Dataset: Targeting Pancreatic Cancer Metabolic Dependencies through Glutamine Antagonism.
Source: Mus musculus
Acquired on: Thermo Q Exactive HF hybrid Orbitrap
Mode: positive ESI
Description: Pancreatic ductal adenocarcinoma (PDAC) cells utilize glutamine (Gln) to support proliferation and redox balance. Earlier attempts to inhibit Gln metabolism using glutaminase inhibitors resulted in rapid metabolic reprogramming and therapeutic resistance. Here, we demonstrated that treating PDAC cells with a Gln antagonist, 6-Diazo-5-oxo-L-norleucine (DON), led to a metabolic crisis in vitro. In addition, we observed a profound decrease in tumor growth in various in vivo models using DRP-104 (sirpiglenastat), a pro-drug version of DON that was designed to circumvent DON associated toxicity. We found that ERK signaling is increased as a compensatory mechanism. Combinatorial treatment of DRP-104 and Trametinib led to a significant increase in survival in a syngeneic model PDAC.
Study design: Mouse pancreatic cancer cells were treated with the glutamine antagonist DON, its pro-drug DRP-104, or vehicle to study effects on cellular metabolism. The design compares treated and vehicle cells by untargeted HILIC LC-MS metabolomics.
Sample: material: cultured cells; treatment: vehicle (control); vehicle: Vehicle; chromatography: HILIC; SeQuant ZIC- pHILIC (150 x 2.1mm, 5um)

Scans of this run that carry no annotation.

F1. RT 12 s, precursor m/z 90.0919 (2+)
# HIGH, > 50 %
72.0816
# MID, 10–50 %
90.0919
# LOW, ≤ 10 %
70.0659	78.0171	57.0583	78.0425	78.0279	78.0337	109.0047	78.0054

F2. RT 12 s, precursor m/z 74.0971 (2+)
# HIGH, > 50 %
74.0972
# LOW, ≤ 10 %
78.0144	78.0362	56.0503	78.0415	78.0489	78.0050	78.0295	57.0456	78.0243	57.0343	78.0195	57.0706	54.1777	93.7692	93.7859	78.9604	78.0329

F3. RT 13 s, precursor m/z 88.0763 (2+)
# HIGH, > 50 %
88.0764
# MID, 10–50 %
70.0660
# LOW, ≤ 10 %
78.0118	78.0347	78.0275	78.0475	78.0024	78.0172	78.0404	109.3446	54.1898	78.0223	109.3357	77.9919	58.0658	73.1913	109.3551	109.3278

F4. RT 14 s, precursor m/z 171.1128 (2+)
# HIGH, > 50 %
171.1131	125.1075	72.0452	89.0716
# MID, 10–50 %
121.9203	78.0360	55.0552	121.9343	78.0128	121.8891
# LOW, ≤ 10 %
121.9092	83.0863	78.0286	78.0487	78.0231	78.0026	121.8697	84.0815

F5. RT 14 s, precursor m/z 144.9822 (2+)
# HIGH, > 50 %
121.9666	62.9298
# MID, 10–50 %
144.9820	121.8941	121.9125	121.9387	78.0283	78.0129
# LOW, ≤ 10 %
78.0352	78.0036	78.0408	78.0183	121.8751	121.9237	78.0479	78.0229	54.1786	108.6223

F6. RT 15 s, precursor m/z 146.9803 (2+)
# HIGH, > 50 %
123.9646	64.9281
# MID, 10–50 %
121.9352	78.0344	78.0152	121.8849	121.9065	121.8967	78.0263	121.9182	78.0090	78.0480	78.0194	146.9805	121.9258	121.9608	121.8642	109.3361

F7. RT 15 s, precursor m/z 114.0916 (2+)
# HIGH, > 50 %
114.0917
# MID, 10–50 %
121.9402	121.9147	121.8944	79.0551	78.0373
# LOW, ≤ 10 %
69.0706	78.0191	78.0505	108.9296	96.0814	78.0135	78.0295	78.0244	97.0653	127.0580	121.9567	55.0551

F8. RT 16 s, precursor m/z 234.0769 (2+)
# HIGH, > 50 %
234.0773	144.9931
# MID, 10–50 %
112.0738	121.9138	78.0367	121.9341	78.0269
# LOW, ≤ 10 %
121.8992	78.0128	213.3475	78.0184	121.8734	78.0473	78.0053	121.8881	163.0038	121.9645	121.9447

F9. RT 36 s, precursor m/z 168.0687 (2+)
# HIGH, > 50 %
168.0688
# MID, 10–50 %
121.9371	78.0361	121.8893
# LOW, ≤ 10 %
123.0110	121.9277	78.0175	121.9106	78.0117	121.9008	121.9214	78.0280	78.0494	78.0014	121.8691	127.2899	58.0660	78.0073

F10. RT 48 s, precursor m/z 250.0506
# HIGH, > 50 %
250.0511	121.9162	121.9380	78.0384	78.0264	160.9673
# MID, 10–50 %
121.8984	78.0127	78.0497	212.9586	78.0039	121.8703	78.0179	121.9596	78.0429	109.0954	78.0316	78.0089

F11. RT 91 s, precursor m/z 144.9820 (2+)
# HIGH, > 50 %
121.9662	62.9299
# MID, 10–50 %
78.0372	121.8929	78.0157	78.0246
# LOW, ≤ 10 %
121.9091	121.9328	121.9205	144.9824	78.0483	109.3059	78.0011	121.9437	109.2896	109.2976	121.8732	100.6363

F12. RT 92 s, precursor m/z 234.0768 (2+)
# HIGH, > 50 %
144.9931	234.0771
# MID, 10–50 %
112.0738	121.9155
# LOW, ≤ 10 %
121.8934	78.0146	78.0259	78.0349	121.9332	78.0405	163.0036	78.0491	214.1343	78.0032	109.1355	121.9065	109.1453	121.9438

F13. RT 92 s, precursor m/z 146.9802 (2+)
# HIGH, > 50 %
123.9647
# MID, 10–50 %
64.9280	121.9123	121.9432	121.8990	78.0410	78.0251	121.9247	78.0504	78.0128	78.0183	78.0312	78.0356	121.8741	121.9331	121.8883	108.5656
# LOW, ≤ 10 %
78.0055

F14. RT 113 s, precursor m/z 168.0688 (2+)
# HIGH, > 50 %
168.0689
# MID, 10–50 %
121.9146	121.8934	121.9257	78.0126	78.0294	78.0381	78.0239	123.0114
# LOW, ≤ 10 %
121.9424	78.0429	121.8708	121.9590	58.0662	78.0179	78.0473	78.0018	78.0514

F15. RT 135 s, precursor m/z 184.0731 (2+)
# HIGH, > 50 %
184.0733
# MID, 10–50 %
86.0972	124.9999	78.0135	98.9846	121.8917	121.9180	121.9402	78.0387	71.0740
# LOW, ≤ 10 %
78.0272	108.8045	60.0818	78.0432	78.0331	121.9071	121.9288	121.8733

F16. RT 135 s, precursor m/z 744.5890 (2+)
# HIGH, > 50 %
184.0734
# MID, 10–50 %
744.5887	86.0971	125.0001	98.9847
# LOW, ≤ 10 %
71.0737	60.0816	104.1075	603.5354	121.9175

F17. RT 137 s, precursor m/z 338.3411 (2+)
# HIGH, > 50 %
338.3415
# MID, 10–50 %
321.3152	69.0707	55.0550	97.1017	83.0863	303.3048	57.0708
# LOW, ≤ 10 %
121.9133	95.0862	71.0864	81.0706	111.1172	114.0918	78.0339	121.8929	135.1169	109.1016

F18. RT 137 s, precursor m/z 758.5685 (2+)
# HIGH, > 50 %
184.0733
# MID, 10–50 %
758.5690	86.0971	125.0000
# LOW, ≤ 10 %
98.9846	71.0737	60.0816	104.1075	56.0503

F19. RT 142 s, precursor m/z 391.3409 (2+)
# HIGH, > 50 %
149.0234
# MID, 10–50 %
75.0448	71.0863	57.0707	167.0339	57.0343	149.0809	131.0705	391.3416	167.0916
# LOW, ≤ 10 %
121.0286	133.0862	85.1019	65.0393	113.1328	115.0760	299.2939	119.0708

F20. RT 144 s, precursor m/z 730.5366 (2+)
# HIGH, > 50 %
184.0734
# MID, 10–50 %
730.5385	86.0971	125.0000	98.9847
# LOW, ≤ 10 %
71.0737	60.0816	104.1076	121.9145	121.8922	78.0357	78.0223	56.0503	78.0107	121.9315

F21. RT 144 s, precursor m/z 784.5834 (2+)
# HIGH, > 50 %
184.0734
# MID, 10–50 %
784.5844	86.0971	125.0001	98.9847
# LOW, ≤ 10 %
71.0738	60.0816	104.1075	121.9144	56.0504	78.0377	121.8912

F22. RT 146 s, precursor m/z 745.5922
# HIGH, > 50 %
184.0734
# MID, 10–50 %
745.5921	86.0971	125.0000	185.0769	98.9847
# LOW, ≤ 10 %
71.0737	60.0816	87.1004	104.1077	121.9183	604.5384	78.0274	78.0118	487.6774	121.8878	78.0344

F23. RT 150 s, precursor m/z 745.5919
# HIGH, > 50 %
184.0734
# MID, 10–50 %
745.5923	86.0971	125.0001	185.0769	98.9847
# LOW, ≤ 10 %
71.0737	60.0816	104.1076	87.1003	121.9348	121.8906	121.9107	604.5387	78.0259	56.0501	126.0033	78.0157

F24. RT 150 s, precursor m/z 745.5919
# HIGH, > 50 %
184.0734
# MID, 10–50 %
745.5922	125.0001	86.0971	185.0771	98.9847
# LOW, ≤ 10 %
71.0738	60.0816	87.1005	104.1075	121.9363	604.5339	78.0259	121.8883	78.0155	121.9087	121.9207	78.0335

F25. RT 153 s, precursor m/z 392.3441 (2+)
# HIGH, > 50 %
75.0448	57.0343	149.0807	57.0707
# MID, 10–50 %
121.8859	149.0231	71.0864	121.9302	121.9161	167.0914	392.3467	131.0705	78.0248	85.1022	121.9052	78.0094	78.0320	133.0865

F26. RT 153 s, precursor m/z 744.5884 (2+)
# HIGH, > 50 %
184.0734
# MID, 10–50 %
744.5886	86.0971	125.0001
# LOW, ≤ 10 %
98.9847	71.0737	60.0816	104.1074	603.5342	78.0343	56.0503	121.9333

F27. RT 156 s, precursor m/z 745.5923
# HIGH, > 50 %
184.0734	745.5925
# MID, 10–50 %
86.0971	125.0001	185.0768	98.9847
# LOW, ≤ 10 %
71.0737	87.1004	60.0816	104.1075	121.9287	78.0118	78.0219	604.5375	78.0351	121.9145	121.9033	121.8831

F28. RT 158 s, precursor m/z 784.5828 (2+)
# HIGH, > 50 %
184.0734
# MID, 10–50 %
784.5847	86.0971	125.0000	98.9847
# LOW, ≤ 10 %
71.0738	60.0816	104.1076	121.9066	78.0336	78.0098	78.0230	56.0504	121.8920	121.9270

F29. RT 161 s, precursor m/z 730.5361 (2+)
# HIGH, > 50 %
184.0734
# MID, 10–50 %
730.5383	86.0971	125.0001	98.9847
# LOW, ≤ 10 %
71.0737	60.0817	104.1076	121.9139	121.8923	78.0359	78.0158

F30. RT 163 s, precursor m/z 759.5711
# HIGH, > 50 %
184.0735
# MID, 10–50 %
759.5726	86.0971	125.0001	185.0769	98.9847
# LOW, ≤ 10 %
71.0737	60.0816	87.1003	104.1074	121.9141	126.0036	121.9390	78.0361	121.8936	56.0504

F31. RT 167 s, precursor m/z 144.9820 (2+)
# HIGH, > 50 %
121.9662
# MID, 10–50 %
62.9299	78.0120	121.8878	121.9261	78.0343	121.9174	121.9063	121.9319	78.0316
# LOW, ≤ 10 %
78.0267	78.0457	78.0029	78.0169	121.9414	78.0391	78.0221	144.9827

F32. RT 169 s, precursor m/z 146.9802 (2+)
# HIGH, > 50 %
123.9648	78.0137
# MID, 10–50 %
78.0378	121.9111	64.9281	121.8966	78.0272	121.9320	109.2138	121.8856	78.0479	121.9421	121.8706	78.0320	78.0011	121.9217	121.9620	127.3866

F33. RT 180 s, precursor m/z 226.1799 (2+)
# HIGH, > 50 %
226.1803	180.1747
# MID, 10–50 %
163.1482	121.9105	55.0551	83.0865	81.0704	121.8885	78.0103	95.0860	107.0860	78.0220	181.1594	121.9273	173.1331
# LOW, ≤ 10 %
78.0313	198.1854	121.1014

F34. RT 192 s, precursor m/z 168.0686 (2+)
# HIGH, > 50 %
168.0688
# MID, 10–50 %
78.0088	121.8834	121.9118	121.9345	78.0350	78.0231	123.0112	78.0182
# LOW, ≤ 10 %
78.0460	121.9013	121.9562	109.5568	121.8665	77.9998	78.0296	109.5165	77.9858

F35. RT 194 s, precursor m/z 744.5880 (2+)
# HIGH, > 50 %
184.0734
# MID, 10–50 %
744.5894	86.0971	125.0001	98.9847
# LOW, ≤ 10 %
71.0737	60.0816	104.1073	603.5345	121.9080	121.9327	78.0342	78.0225	121.8906	78.0133

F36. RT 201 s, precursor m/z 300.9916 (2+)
# HIGH, > 50 %
300.9923
# MID, 10–50 %
165.9779	121.9136	78.0280
# LOW, ≤ 10 %
108.0035	166.9859	121.8851	122.0059	78.0394	121.9336	212.0612	78.0127	78.0212	487.6523	283.2818	121.9024	121.9255	78.0074

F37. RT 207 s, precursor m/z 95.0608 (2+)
# HIGH, > 50 %
95.0610
# MID, 10–50 %
68.0503
# LOW, ≤ 10 %
78.0342	54.0346	78.0133	78.0231	67.0552	78.0468	77.9988	109.5169	54.1893	54.1766	78.0274	77.9884	78.0034	78.0670	109.4804	55.0425

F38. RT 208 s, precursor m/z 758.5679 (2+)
# HIGH, > 50 %
184.0734
# MID, 10–50 %
758.5695	86.0971	125.0000	98.9847
# LOW, ≤ 10 %
71.0737	60.0816	104.1075

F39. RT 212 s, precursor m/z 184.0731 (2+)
# HIGH, > 50 %
184.0734
# MID, 10–50 %
86.0971	121.9337	121.9081	121.8893	78.0138	125.0001	78.0239	78.0369	98.9847	121.9429	121.9186	78.0049	78.0288	121.9575	108.4337	121.8687	126.4765

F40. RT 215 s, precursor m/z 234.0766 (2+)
# HIGH, > 50 %
144.9930	234.0771
# MID, 10–50 %
121.9109	121.8822	78.0081	121.9339	78.0388	78.0346	78.0228	112.0738	121.9191	78.0267	77.9995	121.8653	78.0459	121.9555	108.7340	121.9431

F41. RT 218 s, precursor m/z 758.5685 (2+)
# HIGH, > 50 %
184.0734
# MID, 10–50 %
758.5696	86.0971	125.0001
# LOW, ≤ 10 %
98.9847	71.0737	60.0816	104.1074	121.9068

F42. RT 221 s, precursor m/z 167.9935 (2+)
# HIGH, > 50 %
167.9938
# MID, 10–50 %
135.0140
# LOW, ≤ 10 %
121.9129	78.0102	78.0322	109.0112	121.9369	124.0219	65.0394	121.8943	136.0216	121.8832	78.0445	123.0115	92.0502	121.9260	78.0252	110.0193

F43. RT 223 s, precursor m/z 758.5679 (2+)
# HIGH, > 50 %
184.0734
# MID, 10–50 %
758.5693	86.0971	125.0000	98.9847
# LOW, ≤ 10 %
71.0737	60.0816	104.1075	121.9084	56.0503

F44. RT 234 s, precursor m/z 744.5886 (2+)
# HIGH, > 50 %
184.0734
# MID, 10–50 %
744.5891	86.0971	125.0000	98.9847
# LOW, ≤ 10 %
71.0738	60.0816	121.9095	603.5350	104.1074	121.9333	78.0309	78.0247	78.0092	121.8909	487.6400	56.0502

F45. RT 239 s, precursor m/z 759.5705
# HIGH, > 50 %
184.0734
# MID, 10–50 %
759.5726	86.0971	125.0000	185.0767	98.9846
# LOW, ≤ 10 %
71.0738	87.1004	60.0817	121.9122	78.0349	104.1073	78.0109	121.8933	121.9383	487.6516	78.0211	78.0170

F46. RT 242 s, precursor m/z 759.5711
# HIGH, > 50 %
184.0734
# MID, 10–50 %
759.5728	86.0971	125.0001	98.9847	185.0768
# LOW, ≤ 10 %
71.0738	60.0816	87.1002	78.0095	121.9321	78.0347	78.0205	121.9144	104.1072	121.8922	121.9032	121.8815

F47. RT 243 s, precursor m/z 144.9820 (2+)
# HIGH, > 50 %
121.9666	62.9299
# MID, 10–50 %
121.9066	121.9314	78.0094	78.0299	121.8969	121.8797	78.0039
# LOW, ≤ 10 %
144.9821	78.0417	78.0184	121.8630	121.8898	78.0233	109.6255	77.9952	93.7644

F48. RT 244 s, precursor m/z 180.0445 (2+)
# HIGH, > 50 %
133.0359	180.0447	86.0454	121.8852	78.0115
# MID, 10–50 %
78.0320	121.9138	61.0025	89.0103	115.0256	78.0202	78.0435	121.9252	121.9030	152.0495	121.9361	77.9975	109.0640

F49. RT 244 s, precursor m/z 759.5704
# HIGH, > 50 %
184.0734
# MID, 10–50 %
759.5725	86.0971	125.0001	185.0769	98.9847
# LOW, ≤ 10 %
71.0737	60.0816	87.1002	121.8858	121.9277	121.9042	104.1076	78.0229	78.0078	78.0347	487.6652	56.0501

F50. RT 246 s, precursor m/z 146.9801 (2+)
# HIGH, > 50 %
123.9647	64.9281	121.9090
# MID, 10–50 %
121.9306	78.0338	121.8905	78.0221	78.0077	109.5837	77.9991	78.0453	78.0132	121.8798	78.0272	121.8631	121.9176	109.5593
# LOW, ≤ 10 %
121.9523

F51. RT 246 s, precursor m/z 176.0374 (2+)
# HIGH, > 50 %
176.0377	130.0319	121.9034	84.0450	121.8849	78.0320
# MID, 10–50 %
78.0109	121.9260	78.0194	112.0221	58.9960	86.0069	78.0425	148.0432	77.9967	105.0011	121.9140	121.9493

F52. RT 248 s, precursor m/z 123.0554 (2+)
# HIGH, > 50 %
123.0556
# MID, 10–50 %
80.0503	96.0450
# LOW, ≤ 10 %
78.0349	53.0395	106.0296	78.0228	78.0129	78.0071	78.0297	77.9978	79.0425	78.0470	78.0427	78.0374	109.4035	78.0181

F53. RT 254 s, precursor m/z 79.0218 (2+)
# HIGH, > 50 %
79.0220	63.9986
# MID, 10–50 %
61.0115
# LOW, ≤ 10 %
62.0193	62.9908

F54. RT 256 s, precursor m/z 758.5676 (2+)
# HIGH, > 50 %
184.0734
# MID, 10–50 %
758.5697	86.0971	125.0000	98.9847
# LOW, ≤ 10 %
71.0737	60.0816	104.1074	78.0086	121.9110	121.8890	56.0504	78.0341	121.9271	78.0198

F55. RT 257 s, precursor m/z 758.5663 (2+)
# HIGH, > 50 %
184.0734
# MID, 10–50 %
758.5696	86.0971	125.0001	98.9847
# LOW, ≤ 10 %
71.0737	60.0816	104.1076	121.9072	78.0322	121.9296	78.0094	121.8829	56.0504

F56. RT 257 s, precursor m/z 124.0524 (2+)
# HIGH, > 50 %
81.0535
# MID, 10–50 %
97.0483	80.0502
# LOW, ≤ 10 %
96.0450	79.0379	54.0428	107.0324	121.9051	121.9160	78.0216	53.0393	121.9351	78.0092	78.0365	78.0312

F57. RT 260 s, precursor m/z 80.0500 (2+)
# HIGH, > 50 %
80.0502
# LOW, ≤ 10 %
65.0019	78.0120	63.9985	78.0298	78.0192	78.0353	64.9980	78.0456	77.9986	62.0149	53.0395	78.0063	77.9854	63.0226	77.9772	78.0673	54.1884

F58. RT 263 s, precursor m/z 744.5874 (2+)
# HIGH, > 50 %
184.0735
# MID, 10–50 %
744.5900	86.0972	125.0001	98.9848
# LOW, ≤ 10 %
71.0738	60.0816	121.9050	78.0085	78.0211	104.1074	121.9347	603.5366	121.8818	78.0354	78.0298	78.0442	108.8696

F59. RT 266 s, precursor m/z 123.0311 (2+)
# HIGH, > 50 %
80.0502
# MID, 10–50 %
96.0450
# LOW, ≤ 10 %
78.0345	53.0395	106.0292	78.0245	78.0184	78.0062

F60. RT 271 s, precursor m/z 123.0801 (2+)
# HIGH, > 50 %
80.0502
# MID, 10–50 %
96.0450
# LOW, ≤ 10 %
78.0346	53.0395	106.0292	78.0082	78.0269	78.0393

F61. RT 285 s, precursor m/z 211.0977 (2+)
# HIGH, > 50 %
211.0979
# LOW, ≤ 10 %
121.9095	194.0711	121.8870	78.0320	78.0235	184.0875	78.0118	121.9204	78.0181	214.0333	121.9274	108.8545	121.9544	140.0496	167.0607	183.0793	121.9377

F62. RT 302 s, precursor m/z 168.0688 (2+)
# HIGH, > 50 %
168.0688
# MID, 10–50 %
121.9088	121.9330	121.8896	78.0219	78.0131	78.0352	123.0112	78.0075
# LOW, ≤ 10 %
78.0298	77.9982	78.0423	58.0660	121.9560	127.5539	77.9879	78.0466	93.7618

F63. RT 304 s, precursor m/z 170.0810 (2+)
# HIGH, > 50 %
152.0707
# MID, 10–50 %
134.0602	170.0813	121.9323	121.9157
# LOW, ≤ 10 %
121.9040	78.0347	78.0080	78.0198	78.0257	121.8963	121.8814	79.0549	78.0148	121.9492	121.8737	78.0430	78.0039

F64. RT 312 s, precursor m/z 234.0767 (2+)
# HIGH, > 50 %
144.9931	234.0771
# MID, 10–50 %
121.8882	121.9070	78.0114	121.9305	112.0737	78.0325	78.0204	121.9188	108.5058	126.5633	78.0445	213.3917	78.0380	121.9542	78.0261
# LOW, ≤ 10 %
219.1065

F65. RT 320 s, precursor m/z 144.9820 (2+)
# HIGH, > 50 %
121.9665	62.9299
# MID, 10–50 %
121.9171	121.9343	78.0124	78.0295	121.9060	78.0239
# LOW, ≤ 10 %
78.0379	78.0464	144.9827	121.8945	121.8848	127.4689	121.9425	109.2832	78.0013	122.0046

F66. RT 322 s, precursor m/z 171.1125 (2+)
# HIGH, > 50 %
171.1128	125.1075
# MID, 10–50 %
121.9089	121.9316	78.0094	153.0737
# LOW, ≤ 10 %
121.8913	78.0365	78.0381	78.0265	78.0243	84.0815	135.0629	78.0190	121.8804	78.0307	121.9546	121.9230

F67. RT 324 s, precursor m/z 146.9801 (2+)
# HIGH, > 50 %
123.9645	121.9106	64.9281
# MID, 10–50 %
121.9323	121.8883	78.0339	78.0109	78.0235	78.0430	77.9989	78.0158	121.8639	109.4637	121.8965	121.8730	121.9493	78.0479
# LOW, ≤ 10 %
127.6826

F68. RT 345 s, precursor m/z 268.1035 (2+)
# HIGH, > 50 %
136.0619
# MID, 10–50 %
268.1043
# LOW, ≤ 10 %
78.0320	121.9109	78.0080	121.9257	78.0183	121.8790	121.8897	121.9510	121.8997	212.6593	77.9979	78.0397	119.0354	121.9360	78.0445	137.0461

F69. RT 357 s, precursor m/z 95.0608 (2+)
# HIGH, > 50 %
95.0609
# MID, 10–50 %
68.0503
# LOW, ≤ 10 %
78.0104	54.0347	78.0308	78.0219	78.0446	77.9986	77.9819	78.0051	77.9939	108.5961	78.0401	77.9875	78.0261	54.1871	64.3365	85.1294

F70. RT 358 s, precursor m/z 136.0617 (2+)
# HIGH, > 50 %
136.0619
# MID, 10–50 %
119.0356
# LOW, ≤ 10 %
121.8854	78.0108	78.0306	78.0194	121.9120	121.9343	94.0405	121.9014	92.0249	77.9969	121.9202	78.0240	78.0360	78.0420	121.8669	127.4461

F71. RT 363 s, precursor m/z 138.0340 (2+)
# HIGH, > 50 %
91.0259
# MID, 10–50 %
78.0100	121.8861	121.1016	121.9139	78.0308	61.0026	121.9256	121.9369	138.0345	121.9025	78.0362
# LOW, ≤ 10 %
78.0192	109.5163	93.0705	77.9967	78.0427	78.0246

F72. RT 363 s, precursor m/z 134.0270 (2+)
# HIGH, > 50 %
88.0223
# MID, 10–50 %
121.9117	78.0286	121.9338	78.0220	58.9957	78.0140	121.9249	121.8850	78.0329	134.0270	126.8986
# LOW, ≤ 10 %
121.8953	78.0389	78.0004	121.8691	108.7842	121.9033

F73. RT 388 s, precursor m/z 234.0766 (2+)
# HIGH, > 50 %
234.0771	144.9931
# MID, 10–50 %
112.0737	121.9071	78.0308	78.0093	121.9314
# LOW, ≤ 10 %
121.8880	78.0190	163.0036	121.8775	78.0430	121.8591	77.9946	78.0264	109.4200	121.8970	78.0384

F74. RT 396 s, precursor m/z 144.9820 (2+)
# HIGH, > 50 %
121.9664
# MID, 10–50 %
62.9299	121.8889	121.9151	121.9338	78.0098	78.0224	78.0287	78.0380
# LOW, ≤ 10 %
78.0326	144.9822	121.8659	121.9451	78.0154	109.3883	78.0473	73.2289	109.3794
